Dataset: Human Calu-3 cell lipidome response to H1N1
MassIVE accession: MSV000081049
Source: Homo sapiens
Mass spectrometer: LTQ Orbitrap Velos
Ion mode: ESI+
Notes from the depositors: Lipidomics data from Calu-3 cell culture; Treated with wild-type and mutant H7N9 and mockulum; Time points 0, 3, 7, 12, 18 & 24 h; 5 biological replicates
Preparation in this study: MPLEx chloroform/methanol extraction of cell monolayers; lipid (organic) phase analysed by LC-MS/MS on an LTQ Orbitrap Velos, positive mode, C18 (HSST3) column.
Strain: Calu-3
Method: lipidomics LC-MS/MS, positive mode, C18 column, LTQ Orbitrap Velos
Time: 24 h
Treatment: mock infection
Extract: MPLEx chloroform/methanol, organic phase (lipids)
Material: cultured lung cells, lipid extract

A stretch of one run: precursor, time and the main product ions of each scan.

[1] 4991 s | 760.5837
VERY STRONG (>70%) | 183.982
WEAK (<10%) | 184.991 281.001 281.997 283.033 429.177 430.273 431.146 503.170 504.325 505.177 547.384 619.694 700.281 701.215 702.490 724.021 725.512 742.017 742.797 743.669

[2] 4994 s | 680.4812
VERY STRONG (>70%) | 624.515
STRONG (30-70%) | 661.892 662.532
MEDIUM (10-30%) | 270.236 423.270 424.305 442.472 479.371 524.510 568.336 573.277 589.853 605.052 608.476 609.176 620.129 622.416 646.824 650.268 664.062 665.908 671.168
WEAK (<10%) | 264.199 346.312 389.333 426.031 456.459 459.379 494.397 513.198 561.394 565.393 584.142 636.396 642.211 645.087

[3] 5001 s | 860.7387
VERY STRONG (>70%) | 183.992
MEDIUM (10-30%) | 184.995 801.895 842.624 843.718
WEAK (<10%) | 186.131 341.243 474.463 520.626 561.682 563.779 575.619 578.274 589.506 595.403 603.749 604.446 605.744 633.651 670.782 677.712 733.747 736.807 773.696 784.870 800.741 802.914 804.233 807.794 816.422 817.844 818.976 824.552 825.838 844.621 851.919

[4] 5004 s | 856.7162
VERY STRONG (>70%) | 184.020
WEAK (<10%) | 184.776 508.494 588.545 592.558 594.861 599.601 600.631 616.581 673.807 769.649 797.732 838.835 839.602

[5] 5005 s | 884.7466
VERY STRONG (>70%) | 183.974
STRONG (30-70%) | 884.735
WEAK (<10%) | 185.073 504.484 577.632 592.581 599.708 600.908 601.639 602.512 617.386 619.858 620.593 627.749 628.542 629.646 656.219 698.220 701.816 755.625 785.150 796.999 799.709 822.907 824.662 825.672 826.898 837.523 840.634 841.789 848.816 852.357 856.946 866.789 867.658 882.804

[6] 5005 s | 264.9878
VERY STRONG (>70%) | 222.977
STRONG (30-70%) | 223.978 264.987
MEDIUM (10-30%) | 224.979
WEAK (<10%) | 205.973 221.993 247.972

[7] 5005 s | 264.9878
VERY STRONG (>70%) | 247.151
MEDIUM (10-30%) | 181.069 206.948 223.096 237.149 246.207
WEAK (<10%) | 95.117 111.050 112.971 123.165 131.130 135.019 137.013 145.047 149.164 151.145 152.098 154.992 161.023 165.052 169.008 177.187 182.042 188.123 204.991 205.993 208.137 218.083 219.042 221.146 222.172 229.169 232.963 235.049 236.252 248.018

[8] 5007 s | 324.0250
VERY STRONG (>70%) | 264.015
STRONG (30-70%) | 265.040 306.186
MEDIUM (10-30%) | 305.287
WEAK (<10%) | 123.996 135.044 137.105 138.969 141.168 142.100 180.974 196.987 211.116 220.114 224.172 235.139 236.253 237.268 239.109 240.180 242.269 251.187 263.030 266.237 268.192 277.114 279.055 280.216 281.038 289.259 296.293 307.288 308.026 309.152

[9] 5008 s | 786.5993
VERY STRONG (>70%) | 183.999
MEDIUM (10-30%) | 768.440 769.547
WEAK (<10%) | 166.026 184.885 334.359 337.312 348.314 366.265 390.391 494.446 502.840 504.492 522.431 545.469 601.446 661.008 668.071 670.273 673.707 684.419 685.128 698.486 703.533 706.698 723.908 726.464 727.960 728.882 741.302 743.421 744.741 750.454 756.606 774.297 777.370

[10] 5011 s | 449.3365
VERY STRONG (>70%) | 431.343
STRONG (30-70%) | 389.255 391.178
MEDIUM (10-30%) | 141.080 142.078 290.179 291.175 407.095 413.227 432.344 441.052
WEAK (<10%) | 109.085 138.060 139.055 169.112 223.182 244.160 280.300 289.143 293.319 305.279 307.175 335.199 337.245 347.001 349.228 361.175 375.313 377.239 378.302 392.338 393.168 404.143 405.482 408.492 447.530

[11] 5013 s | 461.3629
VERY STRONG (>70%) | 443.259 444.294
STRONG (30-70%) | 289.176 401.214 403.204
MEDIUM (10-30%) | 149.052 155.123 303.175 321.322 347.247 387.234 402.130 416.413 417.258 418.271 425.316 459.264
WEAK (<10%) | 99.125 141.027 209.995 280.944 307.172 329.032 330.300 333.151 365.274 374.351 376.047 381.289 383.279 389.281 399.857 404.289 405.198 411.228 420.420

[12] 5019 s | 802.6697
VERY STRONG (>70%) | 184.039
MEDIUM (10-30%) | 784.597
WEAK (<10%) | 185.177 415.346 482.811 510.666 518.243 527.276 529.408 546.531 646.577 661.575 700.549 714.191 717.363 740.827 742.567 745.712 758.672 759.660 764.765 775.624 780.634 781.437 782.757 785.568 793.055

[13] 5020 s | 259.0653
VERY STRONG (>70%) | 241.098
STRONG (30-70%) | 217.118
MEDIUM (10-30%) | 123.027 156.955 158.987 161.166 199.173 201.090 213.201 215.140 240.268 242.142
WEAK (<10%) | 72.082 90.111 91.030 98.061 100.085 147.130 149.152 152.144 163.215 165.200 173.090 175.219 177.169 185.157 189.119 196.837 197.860 200.074 209.260 214.059 216.182 226.958 228.949 231.204

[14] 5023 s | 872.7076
VERY STRONG (>70%) | 184.008
STRONG (30-70%) | 855.660
MEDIUM (10-30%) | 492.422 687.764 813.676 854.182 854.878
WEAK (<10%) | 464.541 476.527 490.710 493.537 503.125 506.474 524.212 532.370 558.669 573.586 575.560 599.373 617.538 623.125 673.569 675.760 702.774 737.343 740.559 749.743 785.363 788.505 810.751 812.538 814.847 829.360 830.545 838.031 852.883

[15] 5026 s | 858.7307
VERY STRONG (>70%) | 183.965
WEAK (<10%) | 184.932 509.333 594.555 601.365 673.838 675.753 798.689 799.757 840.481 841.366 849.501

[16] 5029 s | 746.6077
VERY STRONG (>70%) | 184.020
MEDIUM (10-30%) | 547.420 703.448 727.890
WEAK (<10%) | 335.259 350.410 386.283 434.265 508.503 529.556 545.399 551.243 555.288 559.345 597.647 605.592 622.060 634.510 658.674 661.287 663.609 664.253 674.870 683.073 686.181 688.320 689.440 701.434 702.459 709.901 711.640 728.692 729.471 737.122

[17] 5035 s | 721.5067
VERY STRONG (>70%) | 184.093
STRONG (30-70%) | 703.424
MEDIUM (10-30%) | 595.597 661.710 704.512
WEAK (<10%) | 185.123 343.365 437.331 456.268 465.425 467.870 489.581 493.543 537.804 539.443 547.370 580.340 592.756 594.525 597.622 598.366 605.430 613.354 624.257 630.310 636.205 648.855 658.371 660.822 663.318 677.501 685.453 690.958 697.164 698.692 712.869

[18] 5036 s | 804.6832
VERY STRONG (>70%) | 184.017
MEDIUM (10-30%) | 591.542 787.742
WEAK (<10%) | 185.048 186.029 470.194 488.005 509.515 547.611 563.570 566.448 622.440 663.722 666.863 692.684 699.602 712.705 716.436 717.376 719.389 744.550 745.475 746.797 758.724 761.641 782.872 786.696

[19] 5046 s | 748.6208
VERY STRONG (>70%) | 183.994
MEDIUM (10-30%) | 185.120 688.261 729.828 730.619
WEAK (<10%) | 186.083 195.078 364.357 416.286 449.479 482.491 491.530 492.393 510.536 545.637 547.742 558.231 560.371 565.523 575.520 582.943 607.730 660.565 663.446 666.249 677.915 689.552 691.462 698.256 704.579 705.609 711.947 718.552 731.556 733.979 739.638

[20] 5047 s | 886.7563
VERY STRONG (>70%) | 183.983
MEDIUM (10-30%) | 184.985 826.639 868.703 869.716
WEAK (<10%) | 186.023 283.018 504.403 509.057 577.934 601.567 602.545 604.339 618.570 629.514 631.062 645.474 702.766 703.586 714.335 746.415 767.732 782.610 799.646 801.852 806.587 810.463 827.523 828.597 842.193 850.046 850.879 851.562 860.047 864.538 867.669

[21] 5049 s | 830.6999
VERY STRONG (>70%) | 184.009
WEAK (<10%) | 573.167 574.594 647.707 689.822 812.560 813.591

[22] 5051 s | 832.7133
VERY STRONG (>70%) | 183.975
MEDIUM (10-30%) | 185.015
WEAK (<10%) | 186.063 267.074 355.044 450.302 539.637 604.570 645.467 650.078 706.565 715.993 745.462 747.433 773.440 774.772 791.601 814.609 815.514

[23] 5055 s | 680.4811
VERY STRONG (>70%) | 620.389 624.418 662.449
STRONG (30-70%) | 502.538 505.509 623.690 652.521 663.631 671.277
MEDIUM (10-30%) | 180.234 219.199 243.263 297.317 326.143 369.361 396.247 423.508 470.545 513.197 533.451 547.638 577.894 586.332 595.274 600.127 606.322 608.303 617.440 621.959 630.531 638.524 645.449 650.036 650.970 678.273
WEAK (<10%) | 567.509

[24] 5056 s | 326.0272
VERY STRONG (>70%) | 265.959
STRONG (30-70%) | 266.950
WEAK (<10%) | 227.173 251.185 265.114 282.078 283.064 284.191 289.284 307.252 308.235 309.200

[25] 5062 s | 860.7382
VERY STRONG (>70%) | 184.026
STRONG (30-70%) | 860.726
MEDIUM (10-30%) | 185.113 186.013 842.672 843.744
WEAK (<10%) | 478.434 577.476 589.635 594.814 596.693 602.673 604.448 632.463 673.703 675.852 676.983 677.706 710.568 720.524 726.698 773.597 788.362 798.635 800.220 801.354 802.143 803.313 817.576 819.104 824.366 828.315 837.951 839.160 852.195 855.202

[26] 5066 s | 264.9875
VERY STRONG (>70%) | 222.976
STRONG (30-70%) | 223.978 264.987
MEDIUM (10-30%) | 224.979
WEAK (<10%) | 205.974 207.976 221.992 241.987 247.972

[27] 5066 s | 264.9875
VERY STRONG (>70%) | 247.200
MEDIUM (10-30%) | 181.038 207.187 223.165
WEAK (<10%) | 104.956 111.103 115.097 133.003 137.110 137.972 148.990 153.174 154.967 158.105 159.026 161.935 166.154 178.090 179.129 187.186 191.193 202.092 203.226 204.232 205.251 206.104 211.123 218.237 221.193 222.148 237.196 244.124 246.173 248.181 249.082

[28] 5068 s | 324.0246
VERY STRONG (>70%) | 263.979
STRONG (30-70%) | 265.027
MEDIUM (10-30%) | 305.305 306.230
WEAK (<10%) | 84.066 111.007 121.080 123.156 144.936 150.943 161.104 165.161 167.126 185.052 197.081 198.214 210.269 213.913 222.188 224.159 226.153 237.163 238.177 246.201 247.174 249.220 251.730 266.174 271.204 278.174 280.947 282.204 283.163 296.340 307.072 308.753

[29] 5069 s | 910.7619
VERY STRONG (>70%) | 184.085 851.857
STRONG (30-70%) | 626.740 628.709 825.847 850.805 852.882 892.634
MEDIUM (10-30%) | 600.630 605.245 625.693 627.720 632.591 650.347 725.561 828.692 874.078 875.253 893.863
WEAK (<10%) | 500.413 525.365 555.462 592.467 599.574 629.489 645.581 673.641 768.651 797.941 822.540 823.430 850.001 855.714 864.980 882.102 891.590

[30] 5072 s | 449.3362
VERY STRONG (>70%) | 431.296
STRONG (30-70%) | 389.145 391.163 432.374
MEDIUM (10-30%) | 141.160 289.194 290.206 291.223 392.173 405.278 406.136 408.084 433.381
WEAK (<10%) | 121.160 142.184 179.090 193.215 283.276 293.078 307.363 327.193 345.166 348.223 361.190 363.392 364.257 371.240 387.973 390.071 403.274 404.278 407.187 417.217 418.311 419.861 421.321

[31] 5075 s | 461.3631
VERY STRONG (>70%) | 461.359
STRONG (30-70%) | 443.338
MEDIUM (10-30%) | 289.123 303.139 401.133 402.311 403.296 444.229
WEAK (<10%) | 99.099 141.073 155.170 281.219 305.320 307.278 321.376 324.379 353.352 361.675 373.152 374.097 376.347 384.213 385.260 405.477 415.435 416.392 417.292 418.363 419.340 425.466 432.403 433.398 445.420 447.242 452.365 459.218

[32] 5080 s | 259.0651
VERY STRONG (>70%) | 259.065
MEDIUM (10-30%) | 217.018
WEAK (<10%) | 90.056 114.914 116.968 117.030 121.028 133.100 139.074 156.960 175.114 203.106 207.969 216.128 217.117 224.152 230.248 240.269 241.156

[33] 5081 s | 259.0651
VERY STRONG (>70%) | 241.232
STRONG (30-70%) | 199.116 217.074 242.095
MEDIUM (10-30%) | 156.955 159.180 185.115 201.206 205.018 213.128 215.153 223.093
WEAK (<10%) | 90.010 97.030 135.152 140.937 149.116 163.160 174.162 175.123 188.150 189.147 198.169 200.086 203.134 209.227 210.170 214.078 215.848 224.085 226.169 229.154 230.289 231.141 231.747 240.093

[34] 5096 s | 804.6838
VERY STRONG (>70%) | 183.983
WEAK (<10%) | 176.987 185.027 186.005 482.381 519.721 548.103 566.378 587.417 591.464 617.211 619.715 621.630 642.577 654.825 657.137 663.812 676.292 690.466 715.667 717.377 720.147 730.652 732.348 744.562 745.611 746.585 758.751 762.016 772.889 776.493 781.401 782.517 786.629 787.557 798.739

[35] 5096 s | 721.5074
VERY STRONG (>70%) | 184.073
MEDIUM (10-30%) | 133.086 185.077
WEAK (<10%) | 109.101 121.065 131.070 135.080 147.079 165.091 177.112 186.077 198.839 199.105 209.120 212.258 235.135 247.205 291.231 366.246 391.926 453.020 631.160 636.793

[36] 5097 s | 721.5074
VERY STRONG (>70%) | 704.577 705.605
STRONG (30-70%) | 184.005 662.444 703.793
MEDIUM (10-30%) | 185.006 455.371 472.527 511.512 534.614 537.522 595.510 616.029 624.381 636.855 665.760 666.671 678.648 680.303
WEAK (<10%) | 397.341 398.920 433.509 483.208 535.318 596.772 599.604 637.567 638.393 659.957 661.526 676.437 681.079 686.459 687.468 696.802 712.868

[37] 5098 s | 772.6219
VERY STRONG (>70%) | 183.968
MEDIUM (10-30%) | 713.656 754.605
WEAK (<10%) | 166.047 184.939 351.184 379.145 436.304 451.502 456.260 468.779 472.461 476.046 508.585 569.587 572.180 626.551 631.530 640.389 642.668 660.428 687.425 698.650 712.522 714.790 721.573 726.836 729.506 730.279 736.628 737.390 740.546 743.286 750.788 752.804 755.376

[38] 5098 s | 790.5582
VERY STRONG (>70%) | 184.073
MEDIUM (10-30%) | 185.076
WEAK (<10%) | 106.870 116.091 125.000 128.107 133.086 146.982 186.077 207.966 213.926 233.933 247.101 417.801 425.842 500.566 749.794 772.834

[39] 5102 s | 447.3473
VERY STRONG (>70%) | 289.070
STRONG (30-70%) | 141.112
MEDIUM (10-30%) | 99.135 307.151 429.374
WEAK (<10%) | 148.998 263.248 275.316 361.337 363.024 387.080 388.204 389.181 391.234 403.249 404.250 415.415 430.347 431.130

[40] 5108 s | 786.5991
VERY STRONG (>70%) | 183.969
MEDIUM (10-30%) | 768.734
WEAK (<10%) | 185.166 435.274 502.924 522.391 526.484 603.592 609.581 611.288 668.623 699.488 710.446 726.596 727.651 728.644 740.622 742.606 743.588 744.264 745.288 759.302 763.409 768.069 769.655
